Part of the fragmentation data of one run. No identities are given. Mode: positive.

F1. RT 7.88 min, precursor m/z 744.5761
744.579 100
133.083 14
741.447 12
228.122 12
741.544 11
239.159 9
742.957 9
433.244 8
139.142 8
90.063 7

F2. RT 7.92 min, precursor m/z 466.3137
466.319 100
115.109 16
185.138 13
282.231 11
463.840 11
387.272 11
149.023 10
451.357 9
228.112 9
433.405 8

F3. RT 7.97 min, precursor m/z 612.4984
612.504 100
595.475 42
596.476 19
371.226 16
176.133 15
551.626 15
175.145 14
350.186 14
552.451 13
470.338 13

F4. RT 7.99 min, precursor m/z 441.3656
441.369 100
423.362 44
424.370 20
109.103 15
81.030 15
403.041 13
175.143 12
163.108 12
268.966 11
235.197 11

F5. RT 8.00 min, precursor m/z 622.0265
622.031 100
619.919 43
619.410 25
309.951 20
539.994 18
619.535 18
457.982 17
481.357 16
620.424 15
477.979 15

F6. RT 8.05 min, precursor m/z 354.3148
354.317 100
331.302 51
313.291 9
332.308 9
333.301 5
336.311 5
99.063 4
101.040 3
228.122 3
331.264 3

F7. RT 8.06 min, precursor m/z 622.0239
622.030 100
476.003 17
620.425 16
619.412 14
393.961 12
428.674 12
619.919 11
311.947 11
307.213 11
175.095 10

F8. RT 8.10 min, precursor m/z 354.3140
354.317 100
331.301 68
313.292 16
147.085 8
332.301 7
314.292 5
336.309 5
101.042 4
99.060 4
228.119 4

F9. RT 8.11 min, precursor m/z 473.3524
175.131 100
117.092 92
233.177 35
115.112 30
173.150 22
291.216 17
307.122 15
471.319 14
129.052 12
176.138 12

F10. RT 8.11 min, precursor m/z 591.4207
591.422 100
589.428 3
589.356 3
588.447 3
505.322 3
293.175 3
465.279 3
588.874 3
589.653 3
379.320 2

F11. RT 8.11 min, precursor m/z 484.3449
173.149 100
117.093 97
231.192 63
429.283 40
175.137 38
372.250 29
233.170 28
387.273 28
371.249 27
286.992 25

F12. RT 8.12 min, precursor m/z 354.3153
354.317 100
331.303 56
313.290 21
332.304 20
333.301 7
99.059 6
314.295 6
113.078 6
295.279 5
99.076 3

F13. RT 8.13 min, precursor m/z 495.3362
495.342 100
115.113 7
173.153 6
197.109 4
339.818 4
270.317 3
240.223 3
113.091 3
116.118 3
239.050 3

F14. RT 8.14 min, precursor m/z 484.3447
173.150 100
231.192 57
347.277 45
243.025 38
81.031 35
387.268 30
115.090 28
175.140 26
117.086 25
214.154 25

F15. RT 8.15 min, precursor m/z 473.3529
117.090 100
175.132 53
173.154 45
233.180 32
99.079 22
145.127 18
228.125 16
176.162 16
161.141 16
82.945 14

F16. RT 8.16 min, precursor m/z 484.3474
214.156 100
231.195 88
347.292 62
176.133 55
228.122 51
233.177 49
177.162 49
269.165 48
97.100 46
131.111 46

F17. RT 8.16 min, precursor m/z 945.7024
173.154 100
231.195 43
289.235 39
945.704 22
115.110 19
189.149 14
233.172 13
271.122 13
232.199 11
347.281 11

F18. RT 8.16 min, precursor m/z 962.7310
962.740 100
178.094 30
347.274 28
928.422 27
760.423 27
336.072 26
530.860 26
942.292 24
256.820 23
173.151 22

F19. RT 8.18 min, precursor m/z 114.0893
114.091 100
113.068 15
113.101 15

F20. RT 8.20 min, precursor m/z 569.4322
261.219 100
228.116 34
569.433 33
163.108 32
377.299 29
319.263 27
285.289 23
566.670 23
134.072 22
194.123 21

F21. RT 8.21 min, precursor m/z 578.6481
576.378 100
235.159 53
326.376 51
501.380 48
576.652 44
242.936 41
575.383 39
496.989 34
542.622 34
376.025 33

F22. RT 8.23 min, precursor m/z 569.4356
566.644 100
569.437 56
261.220 52
567.624 50
567.173 48
332.030 36
211.128 34
228.125 34
299.344 34
115.060 34

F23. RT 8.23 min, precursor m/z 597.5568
358.064 100
357.061 84
551.338 76
139.144 71
131.104 70
301.053 66
134.088 59
377.217 59
543.381 56
255.224 56

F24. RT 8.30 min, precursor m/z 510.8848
117.091 100
173.153 96
81.034 53
231.191 35
115.113 31
503.353 22
95.086 22
243.166 22
87.081 20
116.116 20

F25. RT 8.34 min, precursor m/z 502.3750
117.091 100
175.132 43
173.153 41
233.176 39
115.112 29
291.217 22
174.152 18
177.146 17
292.214 13
116.114 11

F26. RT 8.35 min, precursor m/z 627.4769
261.221 100
319.260 42
262.227 18
175.134 16
117.088 14
263.227 13
320.265 11
377.305 10
493.396 10
261.253 9

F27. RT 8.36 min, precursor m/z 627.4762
261.219 100
319.263 67
262.223 27
193.123 21
175.139 17
117.095 10
135.077 10
127.154 9
224.063 9
377.314 8

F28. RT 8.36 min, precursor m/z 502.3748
117.090 100
175.131 75
173.152 55
228.120 49
115.111 41
101.068 27
291.219 27
163.145 25
115.075 21
485.780 19

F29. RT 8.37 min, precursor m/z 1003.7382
173.150 100
347.282 51
289.240 48
408.300 35
175.130 34
365.287 31
231.190 27
173.182 24
1003.752 23
232.197 20

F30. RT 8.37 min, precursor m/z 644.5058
644.503 100
627.484 58
319.267 46
261.219 43
493.393 39
572.399 32
602.487 32
641.931 31
628.491 30
101.077 27

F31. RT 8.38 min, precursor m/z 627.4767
261.219 100
319.265 71
193.125 21
173.123 15
563.334 14
621.104 13
175.030 13
233.170 13
175.131 13
320.261 13

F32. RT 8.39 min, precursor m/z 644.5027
264.196 100
261.220 95
267.177 95
441.037 85
627.488 83
277.208 82
432.332 78
625.495 75
642.481 73
228.120 72

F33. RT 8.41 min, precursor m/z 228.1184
228.117 100
210.111 12
187.120 8
200.975 8
209.151 5

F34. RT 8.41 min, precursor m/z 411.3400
411.342 100
391.295 13
80.952 11
312.030 9
228.121 3

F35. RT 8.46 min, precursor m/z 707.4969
705.505 100
704.530 98
117.090 69
405.329 67
99.080 65
550.304 58
309.227 57
213.120 54
291.215 54
612.971 51

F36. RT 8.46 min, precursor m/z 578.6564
578.656 100
576.639 6
519.035 6
301.888 5
301.271 5
298.343 5
460.999 5
499.374 4
233.179 4
200.122 4

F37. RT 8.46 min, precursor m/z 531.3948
175.132 100
173.153 66
117.092 57
529.409 48
176.142 34
361.185 30
115.106 26
233.172 26
234.175 25
291.215 24

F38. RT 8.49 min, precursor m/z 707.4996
707.505 100
704.542 8
213.103 4
117.090 4
636.432 3
705.543 3
703.528 3
493.130 2
584.839 2
621.405 2

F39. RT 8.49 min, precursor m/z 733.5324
733.543 100
366.138 6
639.250 5
90.061 5
454.759 5
588.580 5
175.140 5
573.403 5
651.414 5
731.939 5

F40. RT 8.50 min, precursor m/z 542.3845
173.153 100
115.111 52
117.091 52
81.031 43
233.172 37
231.196 33
214.157 27
347.279 25
175.133 24
371.241 23

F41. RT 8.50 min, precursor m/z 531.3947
117.090 100
175.131 84
173.152 65
115.112 44
233.174 43
115.075 22
176.136 14
349.258 13
291.216 11
174.159 8

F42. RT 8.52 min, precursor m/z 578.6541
578.659 100
228.117 14
480.895 5
576.504 5
553.391 5
576.384 4
299.348 4
203.040 4
326.381 4
298.337 4

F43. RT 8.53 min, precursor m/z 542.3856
173.152 100
115.111 45
117.090 45
231.195 43
214.154 38
371.237 25
243.172 20
233.169 19
81.032 18
347.282 17

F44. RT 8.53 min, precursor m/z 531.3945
117.090 100
115.110 70
173.153 65
175.133 48
233.172 43
291.213 17
234.175 13
407.301 10
231.191 9
176.136 9

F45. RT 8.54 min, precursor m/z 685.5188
261.219 100
319.261 34
262.224 31
685.526 25
103.074 12
377.295 11
493.385 11
117.088 10
320.266 10
435.337 10

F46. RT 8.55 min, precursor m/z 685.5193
261.220 100
319.261 66
685.516 29
193.120 22
262.219 21
683.541 18
320.275 17
177.124 15
301.249 13
309.207 12

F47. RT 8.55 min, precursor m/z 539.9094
173.153 100
175.135 30
231.194 28
115.112 19
214.153 15
282.278 13
81.032 12
185.134 11
243.175 11
117.089 10

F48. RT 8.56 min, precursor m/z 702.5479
261.219 100
700.971 51
319.280 45
228.120 33
699.990 33
313.200 27
113.060 25
176.084 25
355.198 24
547.340 24

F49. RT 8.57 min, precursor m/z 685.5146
261.225 100
319.262 66
685.524 50
320.265 30
683.562 27
378.311 24
262.227 21
285.013 19
377.301 19
193.125 18

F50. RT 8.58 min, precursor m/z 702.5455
702.551 100
261.220 53
685.527 29
415.232 20
636.978 18
587.534 17
184.962 17
699.600 17
307.202 17
472.907 16

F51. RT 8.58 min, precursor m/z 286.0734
228.121 100
82.946 31
284.135 20
284.296 20
215.883 14
240.181 14
246.870 12
175.088 11
284.341 10

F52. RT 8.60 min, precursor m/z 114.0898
114.091 100
113.063 12

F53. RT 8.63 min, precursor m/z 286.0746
228.118 100
269.210 12
80.949 11
159.123 10
97.101 9
184.006 9
143.074 7
267.129 6
202.870 4
263.879 4

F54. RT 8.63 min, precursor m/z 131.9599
121.966 100
91.008 29
128.976 29
90.908 24
103.956 19
109.033 4

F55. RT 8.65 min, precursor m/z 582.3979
582.400 100
579.665 14
173.153 7
115.111 4
579.929 4
447.302 3
301.972 2
243.173 2
117.090 2
81.032 2

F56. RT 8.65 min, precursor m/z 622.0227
622.029 100
558.020 15
620.403 10
228.122 9
391.978 7
465.278 6
245.981 6
191.133 5
547.472 5
227.928 5

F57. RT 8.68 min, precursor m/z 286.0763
228.118 100
215.891 29
284.294 24
229.115 24
240.246 19
220.073 18
264.031 17
204.871 15
284.340 12
249.227 12

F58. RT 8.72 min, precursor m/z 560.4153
117.091 100
115.111 74
175.132 65
173.153 57
233.177 46
291.208 11
176.136 10
116.114 10
231.198 8
99.077 8

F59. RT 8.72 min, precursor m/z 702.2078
297.089 100
371.108 97
359.031 89
355.069 79
445.114 71
281.050 63
223.059 50
228.115 47
193.119 46
356.064 45

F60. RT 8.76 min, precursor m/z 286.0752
228.120 100
241.120 13
268.239 13
226.114 12
284.335 11
138.905 11
270.239 10
228.090 8
229.122 8
241.189 8

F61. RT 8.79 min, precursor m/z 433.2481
228.119 100
293.094 23
178.997 16
344.292 16
389.957 16
180.002 16
195.009 15
247.016 15
306.103 14
404.181 13

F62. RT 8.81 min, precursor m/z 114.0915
114.092 100
87.062 19

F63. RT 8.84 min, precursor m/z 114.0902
114.093 100
86.060 11

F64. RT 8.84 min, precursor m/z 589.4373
117.091 100
115.112 81
175.133 69
173.153 63
233.172 53
349.251 27
176.139 25
174.157 22
587.544 19
99.081 19

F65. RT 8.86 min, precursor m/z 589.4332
173.153 100
117.090 72
115.111 43
175.131 42
233.177 40
115.076 15
587.553 14
231.199 9
174.155 8
291.211 8

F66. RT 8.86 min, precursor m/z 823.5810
823.591 100
821.583 5
603.420 2
820.609 2
329.181 2
819.617 2
446.066 2
225.154 2
436.401 2
753.492 1

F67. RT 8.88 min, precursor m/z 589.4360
117.091 100
115.112 81
173.154 62
233.173 56
175.132 47
231.193 27
174.157 14
118.095 11
407.301 11
291.219 11

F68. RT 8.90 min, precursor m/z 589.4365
117.090 100
175.133 74
115.111 60
173.153 48
233.172 46
291.217 22
115.074 19
349.254 12
407.297 12
231.206 9

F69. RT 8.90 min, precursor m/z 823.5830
823.585 100
821.572 5
261.222 2
611.925 2
302.204 2
561.354 1
751.497 1
737.497 1
820.594 1
575.506 1

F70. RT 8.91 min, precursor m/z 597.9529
173.152 100
115.112 71
231.192 45
243.174 35
347.279 30
117.091 30
429.281 29
233.172 26
289.235 20
101.096 20

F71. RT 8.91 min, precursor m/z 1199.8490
1199.861 100
1196.890 5
1195.868 5
228.138 5
1014.248 5
612.450 4
115.114 4
559.873 3
1044.605 3
1114.627 3

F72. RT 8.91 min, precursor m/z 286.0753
228.119 100
80.948 29
284.288 14
178.097 13
245.894 10
261.889 6
228.155 3

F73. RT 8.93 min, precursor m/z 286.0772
228.120 100
269.147 31
269.180 18
243.885 15
226.058 14
284.296 13
82.945 11
228.845 6
228.185 5

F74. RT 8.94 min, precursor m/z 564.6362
564.637 100
228.116 57
310.315 54
282.277 36
229.122 17
223.206 15
220.134 15
402.298 14
195.205 13
562.654 12

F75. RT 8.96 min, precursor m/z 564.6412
564.640 100
310.308 55
228.121 32
282.275 17
299.345 15
312.783 12
309.323 11
528.232 10
562.636 9
357.163 9

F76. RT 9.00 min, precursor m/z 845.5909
845.598 100
842.899 11
177.106 8
504.348 7
436.134 7
563.956 7
251.981 7
823.575 6
843.362 6
418.899 5

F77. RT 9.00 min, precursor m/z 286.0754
228.118 100
245.895 13
228.199 12
228.176 12
263.053 10
228.071 10
215.878 9
184.181 8
286.073 7

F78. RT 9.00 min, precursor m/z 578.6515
578.656 100
298.347 8
536.964 5
375.218 5
98.985 5
576.406 5
535.521 5
227.202 4
326.371 4
163.103 4

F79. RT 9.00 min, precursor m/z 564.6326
228.119 100
282.281 55
255.274 42
346.172 42
313.304 41
310.312 40
309.327 36
561.443 32
545.402 31
312.353 30

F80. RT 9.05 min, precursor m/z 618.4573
117.090 100
173.152 70
115.111 62
175.133 29
233.170 27
291.216 21
118.092 17
174.155 15
231.194 10
101.090 9

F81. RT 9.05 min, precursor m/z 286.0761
228.117 100
229.122 13
230.858 12
241.119 12
162.925 10
216.093 10
284.133 8
241.248 7
269.142 6
229.261 5

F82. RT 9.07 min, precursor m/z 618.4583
117.090 100
173.152 97
175.130 73
233.175 63
115.111 56
291.217 33
174.158 19
234.179 16
231.196 16
349.255 13

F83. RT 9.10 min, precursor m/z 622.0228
117.091 100
173.154 67
622.022 63
175.132 42
115.110 39
118.094 22
115.075 21
233.171 16
176.133 14
228.117 12

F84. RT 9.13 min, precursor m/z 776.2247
371.097 100
281.051 96
355.069 75
372.098 51
445.117 50
341.016 43
429.085 43
223.057 36
299.061 29
374.099 26

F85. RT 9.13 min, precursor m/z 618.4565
175.133 100
117.091 89
173.154 82
115.112 80
233.176 27
291.215 16
99.082 14
234.180 13
292.215 13
101.099 12

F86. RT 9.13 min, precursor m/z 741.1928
299.062 100
281.048 93
503.107 89
355.072 51
504.105 50
415.028 37
301.062 36
341.018 31
640.470 27
429.093 26

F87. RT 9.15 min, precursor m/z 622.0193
622.029 100
117.092 30
115.110 22
540.005 13
391.967 11
297.141 10
228.165 9
174.158 9
157.123 8
417.959 8

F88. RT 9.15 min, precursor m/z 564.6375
564.641 100
228.121 33
310.313 28
282.273 20
299.309 18
249.857 11
311.314 11
309.319 10
310.282 10
281.300 9

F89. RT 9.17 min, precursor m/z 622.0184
117.092 100
206.141 87
228.125 75
558.019 61
290.936 56
173.156 51
463.359 50
87.036 49
186.967 44
416.956 43

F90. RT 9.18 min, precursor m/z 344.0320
228.119 100
240.228 21
113.089 19
273.935 15
301.916 15
199.094 14
265.986 14
207.106 13
261.891 9
283.269 8

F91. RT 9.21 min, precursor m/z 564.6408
564.647 100
330.855 16
228.125 12
230.127 11
149.130 11
563.082 10
413.937 10
206.143 10
548.317 9
561.390 9

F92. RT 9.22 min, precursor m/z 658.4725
173.154 100
233.174 71
117.088 48
243.174 43
115.112 42
289.243 32
228.117 25
231.191 25
272.193 22
487.332 20

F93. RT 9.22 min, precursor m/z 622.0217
313.309 100
85.099 76
228.121 72
271.151 66
206.130 61
210.915 61
294.035 60
619.755 59
605.683 58
331.956 57

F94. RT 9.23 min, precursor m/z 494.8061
318.794 100
489.807 75
286.077 66
256.123 65
288.079 61
274.803 59
325.799 58
229.118 53
271.322 53
287.086 53

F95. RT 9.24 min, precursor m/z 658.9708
173.154 100
115.111 81
117.091 46
231.195 34
175.131 29
272.701 25
214.158 24
429.287 24
185.130 22
347.274 22

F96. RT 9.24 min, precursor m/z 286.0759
228.120 100
284.308 17
286.072 16
204.852 15
284.335 13
220.863 13
201.084 12
223.866 8
229.114 7
263.891 6

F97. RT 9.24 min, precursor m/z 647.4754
117.091 100
175.132 54
173.153 49
115.112 25
233.172 23
644.515 19
524.387 15
231.192 13
115.076 12
349.260 12

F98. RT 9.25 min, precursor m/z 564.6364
564.642 100
282.274 30
228.125 27
310.305 21
298.340 15
562.568 8
284.077 8
562.398 8
280.214 8
299.309 8

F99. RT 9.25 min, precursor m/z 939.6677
939.672 100
603.526 18
228.127 16
262.219 12
613.143 12
935.747 10
271.147 10
488.078 10
669.975 9
666.434 9

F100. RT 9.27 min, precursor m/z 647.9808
173.153 100
175.132 71
117.092 70
115.111 59
233.173 41
291.221 40
231.158 16
231.202 15
349.265 13
645.508 11

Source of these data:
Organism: Homo sapiens
Mass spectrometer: maXis
Preparation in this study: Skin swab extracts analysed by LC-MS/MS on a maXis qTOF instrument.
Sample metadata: material: skin swab extract
Dataset: skin swabs
Tags: skin swabs, lesions
Accession: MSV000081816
